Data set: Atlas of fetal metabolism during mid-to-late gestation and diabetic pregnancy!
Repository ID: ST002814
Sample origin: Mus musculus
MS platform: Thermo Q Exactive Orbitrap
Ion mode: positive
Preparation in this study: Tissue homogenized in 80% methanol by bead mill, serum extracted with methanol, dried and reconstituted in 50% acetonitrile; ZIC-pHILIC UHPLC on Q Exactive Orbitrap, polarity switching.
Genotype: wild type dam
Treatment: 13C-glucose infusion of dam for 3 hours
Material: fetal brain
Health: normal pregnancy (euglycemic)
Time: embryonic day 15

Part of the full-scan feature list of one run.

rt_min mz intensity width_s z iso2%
4.46 137.089 2.8e5 25 - -
4.46 311.039 1.9e5 31 - -
4.46 137.038 1.0e5 31 - -
4.46 200.176 9.3e4 16 - -
4.46 173.128 7.8e4 41 - -
4.46 364.135 4.7e4 28 - -
4.46 176.066 4.6e4 28 - -
4.46 601.332 4.5e4 53 - -
4.46 329.132 2.7e4 16 - -
4.46 275.159 2.2e4 16 - -
4.52 137.004 2.8e5 31 1 -
4.52 192.065 2.3e5 28 - -
4.52 269.137 1.7e5 35 - -
4.52 231.108 1.3e5 35 - -
4.52 268.023 1.0e5 31 - -
4.52 268.155 7.8e4 25 - -
4.52 137.068 7.1e4 31 - -
4.52 420.179 5.9e4 32 - -
4.52 197.113 5.4e4 13 - -
4.52 326.180 5.3e4 38 - -
4.52 370.114 5.2e4 41 - -
4.52 144.056 4.5e4 25 - -
4.52 200.054 4.2e4 29 - -
4.52 110.035 3.8e4 31 - -
4.52 298.185 3.6e4 22 - -
4.52 141.113 3.4e4 22 - -
4.52 160.025 3.1e4 28 - -
4.52 394.146 2.8e4 19 - -
4.52 416.260 2.4e4 22 - -
4.52 268.080 2.3e4 16 - -
4.52 325.178 2.3e4 19 - -
4.52 75.031 2.0e4 25 - -
4.52 452.321 1.8e4 35 - -
4.57 204.131 2.7e5 38 1 -
4.57 132.081 2.1e5 47 - -
4.57 197.078 1.9e5 25 - -
4.57 132.095 1.7e5 25 - -
4.57 204.136 1.6e5 28 - -
4.57 137.065 1.4e5 28 - -
4.57 132.091 1.3e5 16 - -
4.57 204.100 1.2e5 22 - -
4.57 204.141 1.1e5 28 - -
4.57 132.113 1.0e5 47 - -
4.57 217.068 9.8e4 35 - -
4.57 76.076 9.5e4 28 - -
4.57 204.147 8.8e4 22 - -
4.57 267.133 7.4e4 32 - -
4.57 136.076 7.3e4 32 - -
4.57 168.076 4.8e4 22 - -
4.57 367.112 4.6e4 22 - -
4.57 300.120 4.5e4 35 - -
4.57 342.311 3.9e4 12 - -
4.57 380.127 3.8e4 19 - -
4.57 413.373 3.6e4 22 - -
4.57 206.089 3.4e4 25 - -
4.57 232.129 2.9e4 32 - -
4.57 152.070 2.7e4 25 - -
4.57 262.110 2.3e4 22 - -
4.62 205.121 2.3e5 28 - -
4.62 85.028 2.0e5 25 - -
4.62 206.097 1.3e5 25 - -
4.62 102.066 7.7e4 32 - -
4.62 268.091 7.0e4 29 - -
4.62 514.311 6.1e4 41 - -
4.62 122.069 6.1e4 19 - -
4.62 233.113 5.1e4 38 - -
4.62 100.111 5.0e4 22 - -
4.62 432.237 4.6e4 47 - -
4.62 184.060 4.4e4 57 - -
4.62 307.093 4.1e4 19 - -
4.62 329.004 3.2e4 136 - -
4.62 302.207 2.8e4 22 - -
4.62 359.217 2.5e4 22 - -
4.68 133.099 2.5e5 38 - -
4.68 377.117 1.2e5 28 - -
4.68 198.087 1.2e5 35 - -
4.68 145.049 9.9e4 38 - -
4.68 268.253 5.7e4 28 - -
4.68 121.037 4.2e4 19 - -
4.68 121.087 3.5e4 19 - -
4.68 201.196 3.5e4 19 - -
4.68 444.269 3.5e4 25 - -
4.68 121.108 3.1e4 12 - -
4.68 115.123 2.8e4 50 - -
4.68 416.205 2.6e4 12 - -
4.72 132.121 2.3e5 22 - -
4.72 118.105 2.0e5 13 - -
4.72 231.074 1.7e5 32 - -
4.72 353.201 1.3e5 28 - -
4.72 204.107 9.5e4 32 - -
4.72 263.196 8.7e4 28 - -
4.72 204.144 8.6e4 35 - -
4.72 190.082 7.1e4 25 - -
4.72 268.258 6.7e4 28 - -
4.72 268.026 5.6e4 29 - -
4.72 205.050 4.8e4 32 - -
4.72 413.140 4.2e4 31 - -
4.72 89.108 3.2e4 88 - -
4.78 241.079 2.8e5 32 1 -
4.78 132.087 2.7e5 12 - -
4.78 118.080 1.8e5 28 - -
4.78 132.111 1.5e5 38 - -
4.78 244.089 9.9e4 32 - -
4.78 212.127 7.5e4 19 - -
4.78 257.053 4.9e4 35 - -
4.78 193.154 3.9e4 19 - -
4.78 266.124 3.5e4 25 - -
4.83 118.080 2.7e5 28 - -
4.83 118.078 2.5e5 22 - -
4.83 427.107 1.3e5 19 - -
4.83 132.093 1.2e5 44 - -
4.83 204.104 9.6e4 35 - -
4.83 186.112 9.6e4 35 - -
4.83 321.201 9.2e4 22 - -
4.83 119.055 5.5e4 31 - -
4.83 202.118 5.4e4 38 - -
4.88 150.051 2.4e5 13 - -
4.88 150.077 1.8e5 25 - -
4.88 320.181 1.6e5 25 - -
4.88 211.068 1.0e5 25 1 -
4.88 172.040 6.1e4 16 - -
4.88 123.040 4.0e4 59 - -
4.88 299.305 2.6e4 28 - -
4.94 235.165 2.6e5 25 - -
4.94 150.064 2.5e5 28 - -
4.94 118.092 2.4e5 31 - -
4.94 418.138 2.3e5 25 1 -
4.94 118.095 2.1e5 25 - -
4.94 130.050 2.1e5 41 - -
4.94 400.182 2.1e5 28 1 -
4.94 368.148 1.2e5 16 - -
4.94 338.137 1.1e5 19 - -
4.94 150.066 9.1e4 31 - -
4.94 150.050 9.0e4 19 - -
4.94 176.139 7.8e4 34 - -
4.94 362.149 5.4e4 31 - -
4.94 209.068 4.5e4 16 - -
4.94 288.191 3.4e4 28 - -
4.94 480.175 2.9e4 22 - -
4.94 354.284 2.1e4 28 - -
4.99 307.043 2.0e5 25 - -
4.99 118.050 1.9e5 13 - -
4.99 187.108 8.9e4 35 - -
4.99 423.183 8.5e4 34 - -
4.99 102.055 8.5e4 28 - -
4.99 388.189 8.5e4 31 - -
4.99 212.082 7.6e4 56 - -
4.99 252.162 6.3e4 31 - -
4.99 495.159 4.5e4 12 - -
4.99 502.157 2.5e4 16 - -
5.04 243.053 2.8e5 19 1 -
5.04 150.106 2.7e5 35 1 -
5.04 150.038 2.1e5 19 - -
5.04 375.202 9.2e4 19 - -
5.04 251.123 8.6e4 31 - -
5.04 172.060 5.3e4 31 - -
5.04 118.110 5.1e4 22 - -
5.04 363.141 3.8e4 28 - -
5.09 205.020 1.5e5 12 - -
5.09 354.147 9.9e4 19 - -
5.09 205.087 9.6e4 34 - -
5.09 431.168 8.3e4 16 - -
5.09 106.050 5.3e4 31 - -
5.09 249.060 5.1e4 19 - -
5.09 188.140 4.7e4 22 - -
5.09 336.192 3.8e4 22 - -
5.09 808.584 2.8e4 19 - -
5.09 143.072 2.7e4 19 - -
5.09 320.163 2.6e4 12 - -
5.09 160.075 2.5e4 19 - -
5.14 144.081 2.1e5 28 - -
5.14 119.016 1.6e5 25 - -
5.14 159.091 1.6e5 28 - -
5.14 118.066 1.3e5 16 - -
5.14 136.043 1.3e5 28 - -
5.14 170.060 1.0e5 25 - -
5.14 217.118 5.2e4 38 - -
5.14 227.063 5.0e4 19 - -
5.14 393.176 4.2e4 19 - -
5.14 130.065 3.9e4 22 - -
5.14 74.024 2.9e4 25 - -
5.14 134.159 2.8e4 15 - -
5.20 150.079 1.7e5 19 - -
5.20 372.150 7.9e4 31 - -
5.20 206.094 7.6e4 22 - -
5.20 218.113 7.1e4 22 - -
5.20 308.160 7.1e4 22 - -
5.20 116.107 5.9e4 31 - -
5.20 138.098 5.0e4 22 - -
5.20 336.176 4.3e4 22 - -
5.20 354.132 4.0e4 22 - -
5.20 275.159 2.4e4 12 - -
5.20 177.069 2.1e4 22 - -
5.25 213.123 1.8e5 75 - -
5.25 132.065 1.7e5 25 - -
5.25 245.160 1.5e5 28 - -
5.25 114.055 1.5e5 25 - -
5.25 147.076 9.7e4 31 - -
5.25 448.182 8.8e4 19 - -
5.25 208.092 7.7e4 25 - -
